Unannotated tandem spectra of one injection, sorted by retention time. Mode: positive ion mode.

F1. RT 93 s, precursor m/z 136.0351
(60.987 2),(78.997 6),(80.993 5),(95.009 2),(97.008 19),(99.003 23),(104.009 6),(111.023 4),(113.019 37),(122.019 100),(136.035 25)

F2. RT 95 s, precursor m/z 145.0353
(60.987 4),(78.997 8),(80.993 3),(84.960 2),(97.008 12),(99.003 6),(104.009 4),(122.019 100),(128.951 2)

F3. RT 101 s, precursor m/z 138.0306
(78.997 3),(97.008 10),(99.003 6),(106.004 3),(113.019 4),(115.015 39),(122.019 14),(124.015 100),(133.025 13),(136.035 10),(138.030 4)

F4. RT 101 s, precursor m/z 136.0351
(60.987 3),(78.997 7),(80.993 6),(95.009 2),(97.008 16),(99.003 26),(104.009 5),(111.023 5),(113.019 40),(122.019 100),(136.035 31)

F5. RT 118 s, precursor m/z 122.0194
(60.987 5),(78.997 9),(80.993 3),(97.008 26),(99.003 13),(104.009 4),(120.024 1),(122.019 100)

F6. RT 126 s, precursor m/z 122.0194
(60.987 5),(78.997 10),(80.993 4),(97.008 26),(99.003 13),(104.009 4),(122.019 100)

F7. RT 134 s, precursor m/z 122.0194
(60.987 4),(78.997 9),(80.993 3),(97.008 25),(99.003 12),(104.009 3),(120.024 1),(122.019 100)

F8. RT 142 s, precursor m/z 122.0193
(60.987 4),(78.997 10),(80.993 3),(97.008 25),(99.003 14),(104.009 4),(122.019 100)

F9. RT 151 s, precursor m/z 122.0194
(60.987 4),(62.983 1),(78.997 11),(80.993 3),(97.008 27),(99.003 14),(104.009 5),(122.019 100)

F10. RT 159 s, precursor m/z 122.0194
(60.987 4),(78.997 10),(80.993 3),(97.008 27),(99.003 14),(104.009 4),(122.019 100)

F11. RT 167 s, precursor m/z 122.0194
(60.987 4),(78.997 8),(80.993 4),(97.008 26),(99.003 13),(104.009 3),(122.019 100)

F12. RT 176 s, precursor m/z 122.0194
(60.987 7),(78.997 12),(80.993 5),(90.981 1),(97.008 16),(99.004 11),(104.009 6),(122.019 100)

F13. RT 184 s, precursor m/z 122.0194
(60.987 4),(78.997 10),(80.993 3),(97.008 27),(99.003 13),(104.009 4),(122.019 100)

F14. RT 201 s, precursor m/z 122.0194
(60.987 4),(78.997 10),(80.993 3),(97.008 27),(99.003 11),(104.009 4),(122.019 100)

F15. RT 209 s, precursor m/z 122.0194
(60.987 4),(78.997 10),(80.993 3),(97.008 25),(99.003 12),(104.009 4),(122.019 100)

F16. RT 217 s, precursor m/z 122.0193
(60.987 4),(78.997 9),(80.993 3),(97.008 27),(99.003 14),(104.008 4),(120.024 1),(122.019 100)

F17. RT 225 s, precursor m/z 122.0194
(60.987 4),(78.997 10),(80.993 3),(97.008 28),(99.003 15),(104.009 4),(122.019 100)

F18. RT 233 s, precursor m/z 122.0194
(60.987 12),(78.997 13),(80.993 8),(97.008 21),(99.003 14),(104.009 7),(122.019 100)

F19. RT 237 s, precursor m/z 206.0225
(153.016 3),(155.012 15),(164.996 6),(171.027 11),(173.022 39),(175.001 10),(183.007 100),(184.986 11),(206.023 23)

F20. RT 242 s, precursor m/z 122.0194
(60.987 4),(78.997 9),(79.018 1),(80.993 3),(97.008 29),(99.003 14),(104.008 4),(122.019 100)

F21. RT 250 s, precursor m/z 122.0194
(56.965 1),(60.987 4),(78.997 8),(79.018 1),(80.993 4),(97.008 28),(99.003 13),(104.009 4),(120.024 1),(122.019 100)

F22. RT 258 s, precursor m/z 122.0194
(60.987 9),(78.997 13),(80.993 5),(97.008 14),(99.003 10),(104.009 5),(117.874 1),(122.019 100)

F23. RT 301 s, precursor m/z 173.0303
(80.993 5),(97.008 7),(99.003 30),(104.009 9),(122.019 79),(126.998 4),(132.004 23),(148.977 2),(149.980 4),(150.014 100)

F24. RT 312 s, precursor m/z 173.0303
(80.993 5),(97.008 5),(99.003 29),(104.009 6),(122.020 78),(126.999 4),(132.004 23),(150.014 100)

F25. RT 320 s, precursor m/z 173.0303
(80.993 6),(97.008 6),(99.003 31),(104.009 8),(122.019 73),(126.998 5),(132.004 24),(149.980 3),(150.014 100)

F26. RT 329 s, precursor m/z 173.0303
(80.993 6),(97.008 7),(99.004 31),(104.009 7),(122.019 78),(126.998 4),(132.004 23),(150.014 100)

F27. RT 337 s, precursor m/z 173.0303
(80.993 6),(97.008 8),(99.003 29),(104.009 6),(122.019 78),(126.998 3),(132.004 24),(148.977 4),(150.014 100)

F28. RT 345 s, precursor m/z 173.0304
(73.983 4),(73.987 3),(80.993 13),(99.003 18),(104.009 6),(105.965 4),(122.020 70),(132.004 29),(150.014 100)

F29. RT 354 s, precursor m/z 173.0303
(80.993 5),(97.008 6),(99.004 29),(100.112 3),(104.009 5),(122.020 76),(126.998 4),(132.004 24),(148.978 4),(150.014 100),(173.031 4)

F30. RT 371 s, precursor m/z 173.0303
(80.993 5),(97.008 7),(99.003 29),(100.112 3),(104.009 5),(122.019 75),(126.998 3),(132.004 20),(150.014 100)

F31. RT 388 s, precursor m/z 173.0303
(78.997 4),(80.993 3),(97.008 8),(99.003 27),(104.009 8),(122.019 75),(126.998 3),(132.004 21),(150.014 100)

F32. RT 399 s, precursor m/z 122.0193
(56.965 19),(60.987 4),(61.008 1),(70.013 11),(78.997 8),(79.018 34),(80.993 3),(88.023 11),(97.008 32),(97.029 1),(99.003 16),(104.009 3),(122.019 100)

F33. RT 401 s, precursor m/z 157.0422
(56.965 7),(84.922 4),(92.058 10),(119.069 44),(120.076 100),(157.042 92)

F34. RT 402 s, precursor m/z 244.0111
(63.075 1),(118.065 3),(119.068 5),(119.075 1),(120.077 11),(140.016 1),(144.011 1),(156.039 12),(157.043 35),(186.022 2),(202.045 5),(203.048 20),(244.011 100)

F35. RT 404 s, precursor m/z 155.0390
(72.937 11),(90.948 4),(92.058 8),(113.964 11),(119.069 43),(120.077 100),(131.975 2)

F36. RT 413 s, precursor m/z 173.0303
(80.993 6),(97.008 5),(99.003 29),(100.112 3),(104.009 7),(108.988 3),(122.019 75),(126.998 4),(132.004 22),(148.977 3),(150.014 100),(173.031 3)

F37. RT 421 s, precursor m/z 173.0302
(80.993 5),(97.008 8),(99.003 26),(104.008 6),(108.988 3),(122.020 70),(126.998 4),(132.004 19),(150.014 100)

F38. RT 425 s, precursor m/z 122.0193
(56.965 23),(60.987 6),(70.013 10),(78.997 6),(79.018 41),(80.993 3),(88.023 14),(97.008 16),(99.003 11),(104.009 3),(122.019 100)

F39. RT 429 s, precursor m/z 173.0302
(80.993 5),(97.008 7),(99.003 30),(104.009 7),(122.019 85),(126.998 4),(132.004 23),(149.980 3),(150.014 100),(173.030 3)

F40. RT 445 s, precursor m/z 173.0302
(80.993 4),(97.008 7),(99.003 30),(104.009 6),(122.019 77),(126.998 4),(132.004 20),(150.014 100)

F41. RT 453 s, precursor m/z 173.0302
(78.997 3),(80.993 5),(97.008 7),(99.003 27),(104.009 7),(122.019 76),(126.998 5),(132.004 23),(150.014 100),(173.031 3)

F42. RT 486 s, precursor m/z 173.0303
(80.993 7),(97.008 8),(99.003 32),(104.009 6),(122.019 78),(126.998 3),(132.004 21),(149.981 2),(150.014 100),(173.030 3)

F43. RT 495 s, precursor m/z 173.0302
(80.993 4),(97.008 6),(99.003 28),(104.009 6),(122.019 74),(126.998 3),(132.004 22),(150.014 100),(173.030 3)

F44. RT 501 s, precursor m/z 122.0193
(56.965 24),(60.987 2),(61.008 1),(70.013 11),(78.997 7),(79.018 42),(80.993 3),(88.023 14),(97.008 33),(99.003 14),(104.009 4),(120.024 1),(122.019 100)

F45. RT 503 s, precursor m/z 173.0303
(80.993 6),(97.008 7),(99.003 33),(104.009 7),(122.019 81),(126.998 4),(132.004 26),(150.014 100)

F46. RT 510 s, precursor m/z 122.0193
(56.965 27),(58.961 1),(60.987 3),(61.008 2),(70.013 10),(78.997 8),(79.018 43),(80.993 4),(84.960 1),(88.023 13),(97.008 35),(99.003 15),(104.009 4),(122.019 100)

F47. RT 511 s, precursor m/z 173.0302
(78.997 3),(80.993 5),(97.008 6),(99.003 28),(100.112 3),(104.009 8),(122.019 80),(126.998 5),(132.004 22),(150.014 100)

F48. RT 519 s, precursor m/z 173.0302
(78.997 3),(80.993 5),(97.008 6),(99.003 29),(104.009 6),(122.019 77),(126.998 3),(132.004 23),(150.014 100),(173.031 3)

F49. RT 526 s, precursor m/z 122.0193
(56.965 27),(60.987 1),(61.008 1),(70.013 13),(78.997 7),(79.018 42),(80.993 4),(88.023 15),(97.008 31),(99.003 14),(104.009 3),(120.024 1),(122.019 100)

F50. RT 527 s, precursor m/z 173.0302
(78.997 3),(80.993 6),(97.008 6),(99.003 29),(100.112 3),(104.009 6),(122.019 75),(126.999 3),(132.004 20),(150.014 100),(173.031 3)

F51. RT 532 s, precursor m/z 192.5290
(56.965 41),(65.039 3),(74.975 3),(75.023 6),(93.010 3),(102.015 4),(107.007 3),(111.020 4),(111.045 4),(121.004 2),(121.040 3),(121.984 8),(125.998 3),(130.010 5),(130.989 12),(135.002 10),(139.994 40),(144.008 11),(149.000 100),(158.005 90),(160.810 2),(167.011 19),(167.034 15),(172.015 3)

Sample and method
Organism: Camellia sinensis
Acquired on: Thermo Q-Exactive Focus
Preparation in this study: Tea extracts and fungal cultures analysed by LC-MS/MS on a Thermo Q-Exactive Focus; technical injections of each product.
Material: dark tea leaves
Project: 20211130 LC-MS dataFiles ChineseDarkTeas Fungi
Repository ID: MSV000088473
